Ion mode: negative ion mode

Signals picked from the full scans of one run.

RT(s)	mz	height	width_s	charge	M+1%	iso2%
801	112.986	1.2e1	9	-	-	-
802	889.695	1.7e1	3	-	-	-
802	127.875	1.6e1	5	-	-	-
802	173.837	1.3e1	3	-	-	-
802	159.875	8.1e0	2	-	-	-
802	171.835	9.2e0	10	-	-	-
803	125.925	1.3e1	5	-	-	-
804	134.881	7.0e1	3	-	-	-
804	100.932	3.3e1	4	-	-	-
804	127.869	1.0e1	5	-	-	-
804	405.270	4.5e1	4	-	-	-
804	137.010	2.2e1	7	-	-	-
805	901.670	1.8e1	3	-	-	-
805	199.858	8.7e0	7	-	-	-
805	113.920	7.6e0	4	-	-	-
805	888.702	3.6e1	5	-	-	-
805	406.266	1.6e1	6	-	-	-
805	467.328	8.1e0	5	-	-	-
806	316.732	1.7e1	8	-	-	-
806	889.675	1.5e1	4	-	-	-
806	206.829	1.0e1	10	-	-	-
806	183.018	8.1e0	6	-	-	-
806	135.898	1.0e1	3	-	-	-
807	669.542	9.1e0	5	-	-	-
808	176.824	2.4e1	4	-	-	-
808	670.526	8.1e0	6	-	-	-
808	137.876	7.8e0	4	-	-	-
808	405.263	3.9e1	4	-	-	-
808	159.869	1.3e1	8	-	-	-
808	112.981	1.1e1	5	-	-	-
808	104.911	9.1e0	4	-	-	-
809	263.165	5.7e1	10	-	-	-
809	486.282	2.5e1	9	-	-	-
809	125.923	9.1e0	5	-	-	-
809	180.864	2.6e1	8	-	-	-
810	465.331	1.5e1	5	-	-	-
810	127.873	1.4e1	6	-	-	-
810	368.971	7.1e0	3	-	-	-
811	114.933	1.4e1	4	-	-	-
812	887.683	6.0e1	8	-	-	-
